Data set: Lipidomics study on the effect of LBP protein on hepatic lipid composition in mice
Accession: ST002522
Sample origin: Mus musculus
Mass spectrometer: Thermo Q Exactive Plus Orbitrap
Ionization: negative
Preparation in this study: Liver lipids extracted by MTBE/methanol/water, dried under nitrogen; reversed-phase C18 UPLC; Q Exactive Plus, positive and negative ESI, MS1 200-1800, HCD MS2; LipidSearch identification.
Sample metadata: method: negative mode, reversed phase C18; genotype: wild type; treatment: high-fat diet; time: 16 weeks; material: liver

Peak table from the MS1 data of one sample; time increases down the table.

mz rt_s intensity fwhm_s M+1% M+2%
918.5281 444 1.6e5 11 55 -
901.5396 444 1.5e5 5 59 -
986.5154 444 9.0e4 13 - -
722.4559 444 5.1e4 8 54 -
780.4633 444 4.9e4 5 - -
225.9581 444 4.9e4 31 - -
273.1324 444 4.6e4 93 - -
899.5242 444 4.4e4 5 - -
688.4511 446 1.3e5 5 - -
208.0632 446 3.9e4 12 - -
322.9018 447 1.6e5 221 - -
724.8042 447 5.2e4 143 - -
692.4458 447 5.0e4 5 - -
333.9357 447 4.4e4 37 - -
207.1007 447 3.8e4 16 - -
1167.6934 448 1.8e5 6 51 -
831.4986 448 1.2e5 7 42 -
821.5275 448 5.8e4 8 - -
869.5162 448 5.8e4 10 48 -
249.9620 448 5.0e4 80 - -
1219.6849 450 6.4e4 6 - -
512.8747 450 5.2e4 86 - -
401.9228 450 3.8e4 14 - -
1151.6986 451 2.5e5 6 59 -
822.5253 451 2.1e5 7 40 -
271.0052 451 4.5e4 12 - -
666.8373 452 8.7e4 157 - -
420.9034 452 7.0e4 33 - -
876.5537 452 6.4e4 7 - -
295.1891 452 3.9e4 15 - -
462.8754 454 2.6e5 323 - -
719.5304 454 1.3e5 7 - -
435.8909 454 1.1e5 179 - -
527.3555 454 5.0e4 25 - -
269.1376 454 4.0e4 22 - -
949.4999 455 2.3e5 7 53 -
824.5399 455 2.0e5 7 47 -
1017.4888 455 1.3e5 5 - -
468.8934 455 1.0e5 34 - -
656.4500 455 8.0e4 7 - -
762.4130 455 7.7e4 8 - -
688.4152 455 7.7e4 5 55 -
857.5122 455 6.0e4 11 - -
708.8243 455 5.9e4 61 - -
232.9203 455 3.9e4 11 - -
918.5272 457 1.5e5 5 - -
504.8618 457 1.2e5 161 - -
400.9063 457 8.0e4 188 - -
472.3327 457 5.2e4 54 - -
515.8922 457 3.8e4 10 - -
966.5427 458 1.7e5 5 48 -
778.5091 458 9.3e4 5 - -
262.8044 458 4.0e4 16 - -
294.9512 459 1.4e5 215 21 -
916.5270 459 9.1e4 16 - -
300.8998 459 9.0e4 44 - -
640.8373 459 7.2e4 117 - -
901.5397 459 5.9e4 11 - -
385.9364 459 4.5e4 133 - -
446.8285 459 4.0e4 27 - -
299.9168 461 1.3e5 198 - -
718.8512 461 7.0e4 38 - -
984.5149 461 4.9e4 8 - -
566.8996 461 4.9e4 38 - -
260.8712 461 4.0e4 11 - -
839.5005 462 1.6e5 5 49 -
907.5298 462 1.2e5 7 - -
439.8854 462 8.8e4 212 - -
556.8771 462 7.8e4 146 - -
588.6868 462 4.9e4 11 - -
264.8706 462 4.7e4 16 - -
523.0857 462 4.6e4 47 - -
890.4443 463 8.5e4 8 - -
241.1790 463 4.8e4 208 - -
650.7975 463 4.0e4 15 - -
632.4893 465 2.2e5 5 47 -
745.5456 465 1.8e5 7 32 -
824.5402 465 1.8e5 7 - -
238.9298 465 1.2e5 154 - -
395.9055 465 4.7e4 81 - -
792.7930 465 4.3e4 10 - -
964.4488 466 1.5e5 8 63 -
874.4794 466 1.1e5 8 49 -
572.8498 466 9.5e4 143 - -
1032.4373 466 8.4e4 7 63 -
314.9304 467 5.5e4 123 - -
243.1945 467 5.3e4 8 - -
203.0906 467 4.3e4 66 - -
362.9383 469 1.8e5 214 - -
598.8503 469 1.5e5 201 - -
820.5662 469 1.4e5 7 44 -
334.8951 469 5.4e4 168 - -
852.5561 470 9.5e4 6 - -
299.2207 470 4.3e4 10 - -
253.1063 470 3.8e4 9 - -
832.5083 471 1.9e5 12 - -
1093.4103 473 2.1e5 7 59 -
216.0049 473 1.7e5 162 - -
1067.4292 473 1.5e5 6 - -
1077.4465 473 1.3e5 6 - -
999.4442 473 1.1e5 7 - -
957.4363 474 2.7e5 7 72 -
1025.4253 474 2.5e5 7 47 -
1197.4457 474 2.0e5 7 76 -
983.4573 474 2.0e5 11 68 -
281.2465 474 1.9e5 125 - -
1123.4421 474 1.8e5 7 - -
214.6292 474 1.6e5 7 - -
1191.4305 474 1.6e5 6 46 -
214.3848 474 1.5e5 8 - -
942.4893 474 1.4e5 7 - -
955.4812 474 1.4e5 7 - -
1119.4311 474 1.4e5 10 - -
941.4767 474 1.4e5 7 - -
301.5404 474 1.4e5 12 - -
1161.3973 474 1.2e5 6 - -
1009.4659 474 1.2e5 10 71 -
203.0583 474 1.1e5 238 - -
1053.4434 474 8.9e4 10 - -
486.3485 474 8.2e4 44 - -
307.1892 474 8.2e4 63 - -
329.2309 474 6.9e4 29 - -
219.0854 474 6.6e4 30 - -
395.8909 474 6.5e4 57 - -
1146.4380 474 6.3e4 8 - -
350.1228 474 6.3e4 12 - -
279.8546 474 6.1e4 61 - -
379.9191 474 5.8e4 82 - -
492.3590 474 5.6e4 26 - -
243.0856 474 4.9e4 19 - -
810.5026 476 1.6e5 5 - -
402.8821 476 1.3e5 54 - -
242.1743 476 1.0e5 12 - -
229.1062 476 9.8e4 45 - -
513.3401 476 8.0e4 6 - -
1265.4341 476 7.8e4 7 - -
215.0650 476 7.6e4 43 - -
379.0796 476 6.3e4 14 - -
365.8827 476 6.1e4 25 - -
231.0029 476 5.8e4 8 - -
281.1738 476 5.6e4 14 - -
255.1945 476 5.5e4 45 - -
309.1686 476 4.8e4 33 - -
1010.5304 477 1.5e5 8 54 -
443.2985 477 9.6e4 47 - -
215.9857 477 6.9e4 34 - -
376.9008 477 6.1e4 44 - -
933.5264 477 5.8e4 11 - -
299.1840 477 4.8e4 10 - -
892.5258 478 2.2e5 7 61 -
960.5145 478 1.2e5 8 - -
296.2290 478 6.5e4 26 - -
1087.4899 480 2.7e5 7 68 -
1013.4870 480 1.4e5 6 - -
797.5283 480 1.2e5 6 - -
220.8823 480 1.2e5 7 - -
1051.4430 480 1.2e5 12 - -
254.9371 480 8.7e4 43 - -
205.0236 480 4.8e4 72 - -
842.5141 481 1.5e5 8 - -
602.4790 481 1.4e5 7 - -
271.1895 481 7.9e4 50 - -
243.0603 481 5.4e4 24 - -
934.4351 483 1.1e5 7 - -
307.0337 483 1.0e5 15 - -
1105.4608 483 9.5e4 8 - -
241.0236 483 8.1e4 28 - -
243.1946 483 6.7e4 12 - -
316.0339 483 6.1e4 50 - -
910.5007 483 5.6e4 6 - -
217.0279 483 3.9e4 39 - -
940.4487 484 1.7e5 8 - -
850.4798 484 1.6e5 10 46 -
963.4712 484 1.4e5 6 - -
1031.4582 484 1.1e5 6 - -
208.3785 484 1.1e5 6 - -
866.4452 484 9.3e4 8 - -
1008.4362 484 9.0e4 8 - -
201.1476 484 6.3e4 36 - -
959.4582 484 6.2e4 6 - -
452.8603 484 5.8e4 42 - -
214.1428 484 4.2e4 11 - -
232.9295 484 4.2e4 19 - -
1056.5179 485 1.7e5 6 - -
732.4025 485 1.2e5 4 - -
982.5079 485 9.8e4 10 - -
271.0052 485 7.5e4 28 - -
269.1739 485 7.5e4 43 - -
1050.5009 485 7.5e4 6 - -
498.8461 485 7.0e4 40 - -
289.8833 485 6.9e4 63 - -
289.1271 485 6.5e4 58 - -
273.1325 485 6.5e4 36 - -
393.8910 485 5.9e4 40 - -
267.0714 485 5.9e4 21 - -
214.9923 485 5.8e4 11 - -
390.8678 485 5.5e4 19 - -
271.1532 485 5.2e4 31 - -
1118.4878 485 5.0e4 8 - -
334.8951 485 4.2e4 8 - -
